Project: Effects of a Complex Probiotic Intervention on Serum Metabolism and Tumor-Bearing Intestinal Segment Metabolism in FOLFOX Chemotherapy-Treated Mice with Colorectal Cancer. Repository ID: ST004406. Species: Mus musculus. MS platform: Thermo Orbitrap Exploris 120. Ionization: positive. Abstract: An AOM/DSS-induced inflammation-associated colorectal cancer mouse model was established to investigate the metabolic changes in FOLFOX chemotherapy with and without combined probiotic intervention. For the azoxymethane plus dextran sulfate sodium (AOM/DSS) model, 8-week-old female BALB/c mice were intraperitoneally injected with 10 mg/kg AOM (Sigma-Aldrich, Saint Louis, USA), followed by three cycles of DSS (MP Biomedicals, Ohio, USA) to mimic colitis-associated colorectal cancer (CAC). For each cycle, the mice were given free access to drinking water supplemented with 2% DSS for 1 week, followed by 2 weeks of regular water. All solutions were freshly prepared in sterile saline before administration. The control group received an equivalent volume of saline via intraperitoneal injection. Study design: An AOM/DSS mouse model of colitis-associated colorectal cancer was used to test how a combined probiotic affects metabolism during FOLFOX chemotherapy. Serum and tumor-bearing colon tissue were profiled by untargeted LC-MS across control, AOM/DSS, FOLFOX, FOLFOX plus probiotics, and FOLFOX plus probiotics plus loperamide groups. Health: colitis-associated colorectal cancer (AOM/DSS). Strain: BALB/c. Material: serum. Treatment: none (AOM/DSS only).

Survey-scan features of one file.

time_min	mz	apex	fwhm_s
1.39	121.032	1.4e5	24
1.39	142.086	1.4e5	20
1.40	353.232	1.0e5	7
1.41	448.342	2.2e6	11
1.41	452.373	2.4e5	11
1.41	450.358	2.4e5	13
1.41	158.118	2.1e5	3
1.41	999.744	2.1e5	21
1.41	1069.084	1.3e5	12
1.42	909.407	1.8e5	26
1.42	929.074	1.2e5	11
1.43	777.589	4.1e5	18
1.43	861.683	1.3e5	11
1.43	1069.749	1.2e5	28
1.44	997.746	1.9e5	15
1.45	428.374	1.7e6	10
1.45	226.082	1.5e6	6
1.45	776.578	4.4e5	11
1.45	87.044	2.7e5	3
1.45	910.073	2.4e5	7
1.45	111.092	8.6e4	9
1.46	90.410	1.2e6	4
1.46	801.587	1.7e5	11
1.46	908.742	1.4e5	7
1.46	231.087	1.3e5	22
1.47	90.521	7.0e5	4
1.47	90.186	5.8e5	4
1.47	908.077	1.1e5	15
1.47	821.737	1.0e5	4
1.47	158.060	8.3e4	5
1.47	89.401	8.0e4	5
1.47	120.065	7.6e4	4
1.49	775.574	7.7e5	12
1.49	89.514	5.6e5	13
1.49	832.640	5.6e5	12
1.49	778.595	2.0e5	17
1.49	290.129	1.6e5	3
1.49	89.290	1.4e5	11
1.49	204.086	1.4e5	15
1.49	820.639	1.2e5	11
1.50	90.410	2.0e6	2
1.50	89.625	2.9e5	13
1.50	446.326	2.7e5	10
1.50	827.603	2.4e5	11
1.50	273.102	1.7e5	3
1.50	807.561	1.6e5	5
1.50	430.380	8.8e4	7
1.51	89.738	9.4e5	6
1.51	116.045	8.9e5	6
1.51	839.699	3.8e5	13
1.51	176.078	2.5e5	5
1.51	279.093	1.0e5	7
1.52	833.652	1.6e6	15
1.52	831.637	8.8e5	13
1.52	791.605	4.3e5	13
1.52	830.624	2.5e5	9
1.52	203.015	2.4e5	5
1.52	1086.750	1.4e5	15
1.52	88.050	1.2e5	3
1.52	423.329	1.1e5	7
1.53	159.051	2.7e6	6
1.53	837.677	3.5e5	13
1.53	414.358	2.7e5	8
1.53	803.655	1.0e5	9
1.53	1039.075	9.5e4	5
1.53	280.162	9.4e4	5
1.54	89.738	1.1e6	5
1.54	89.849	5.2e5	11
1.54	841.715	2.6e5	15
1.54	819.638	2.4e5	10
1.54	840.700	2.0e5	11
1.54	277.216	1.9e5	11
1.54	295.227	1.5e5	6
1.54	205.086	1.4e5	26
1.54	181.033	1.3e5	7
1.54	412.342	1.3e5	9
1.54	910.740	1.1e5	15
1.55	166.072	1.4e6	6
1.55	116.107	5.4e5	3
1.55	825.684	4.9e5	11
1.55	829.621	4.1e5	11
1.55	802.593	1.1e5	8
1.55	722.052	8.6e4	3
1.56	835.666	2.0e6	11
1.56	827.700	1.0e6	11
1.56	90.297	8.8e5	5
1.56	422.326	3.8e5	8
1.56	823.664	1.4e5	8
1.56	845.593	1.1e5	8
1.56	850.626	1.1e5	4
1.56	813.525	1.0e5	8
1.57	793.621	9.5e5	9
1.57	821.652	2.8e5	11
1.57	838.683	1.6e5	10
1.57	421.549	1.2e5	7
1.57	327.201	8.5e4	7
1.57	92.852	8.1e4	3
1.58	271.092	8.1e5	6
1.58	851.637	3.9e5	8
1.58	826.686	2.8e5	10
1.58	1087.420	1.6e5	7
1.58	981.409	1.3e5	8
1.60	810.654	3.1e6	11
1.60	398.326	2.6e6	8
1.60	90.521	2.0e6	10
1.60	133.072	1.3e6	5
1.60	90.633	4.8e5	9
1.60	155.054	3.4e5	3
1.60	997.746	1.8e5	7
1.61	90.186	1.9e6	9
1.61	90.297	1.0e6	5
1.61	817.701	4.7e5	11
1.61	90.066	3.0e5	4
1.61	814.767	2.8e5	7
1.61	803.691	2.6e5	7
1.61	89.962	2.5e5	10
1.61	790.677	1.8e5	6
1.61	731.399	1.4e5	5
1.61	366.548	1.2e5	5
1.61	822.653	1.1e5	9
1.61	79.119	7.4e4	9
1.62	88.852	5.3e5	13
1.62	88.964	2.5e5	12
1.62	464.386	2.2e5	11
1.62	1117.083	1.1e5	7
1.62	976.084	1.0e5	14
1.62	87.631	8.7e4	4
1.62	115.050	8.1e4	3
1.62	144.102	8.1e4	8
1.62	86.847	7.0e4	4
1.63	130.050	3.4e5	11
1.63	820.071	1.4e5	9
1.63	391.284	1.2e5	10
1.64	396.311	1.0e6	9
1.64	394.295	6.1e5	8
1.64	386.326	1.8e5	7
1.64	114.055	1.6e5	13
1.64	1086.752	1.2e5	3
1.64	124.039	1.0e5	6
1.65	130.065	4.6e5	5
1.65	144.065	2.1e5	11
1.66	78.175	1.4e6	3
1.66	128.070	3.5e5	19
1.66	141.066	8.1e4	3
1.67	78.286	1.2e6	3
1.67	168.032	2.8e5	2
1.68	102.128	3.2e6	22
1.68	81.290	2.1e6	3
1.68	533.325	1.6e6	3
1.68	166.086	3.1e5	4
1.70	773.652	3.0e6	3
1.70	771.638	2.8e6	3
1.70	797.653	2.4e6	11
1.70	81.066	2.4e6	3
1.70	781.621	2.4e6	11
1.70	112.050	1.6e6	4
1.70	733.994	1.4e6	3
1.70	735.995	1.1e6	2
1.70	87.295	1.1e6	10
1.70	732.000	9.9e5	2
1.70	902.572	9.8e5	5
1.70	779.603	9.4e5	3
1.70	159.076	9.4e5	7
1.70	84.181	9.1e5	3
1.70	677.559	8.9e5	3
1.70	84.405	7.1e5	3
1.70	392.279	6.9e5	4
1.70	214.086	6.7e5	3
1.70	737.991	6.5e5	3
1.70	834.652	6.4e5	2
1.70	87.407	5.3e5	9
1.70	87.071	4.4e5	3
1.70	84.292	4.1e5	3
1.70	767.607	4.1e5	2
1.70	226.089	3.5e5	3
1.70	358.979	3.5e5	3
1.70	151.061	3.4e5	7
1.70	170.079	3.4e5	3
1.70	360.976	3.3e5	3
1.70	83.957	2.8e5	2
1.70	356.982	2.2e5	3
1.70	180.088	2.0e5	5
1.71	769.561	2.8e6	4
1.71	580.432	2.2e6	5
1.71	118.032	1.8e6	7
1.71	536.406	1.7e6	5
1.71	751.575	1.4e6	4
1.71	810.601	1.4e6	7
1.71	115.086	1.4e6	5
1.71	851.637	1.2e6	3
1.71	784.586	1.2e6	10
1.71	81.177	1.1e6	4
1.71	767.543	1.0e6	3
1.71	803.662	9.2e5	9
1.71	726.056	9.0e5	5
1.71	166.072	7.6e5	4
1.71	761.522	6.4e5	5
1.71	849.623	5.7e5	3
1.71	769.615	5.3e5	4
1.71	81.513	4.7e5	4
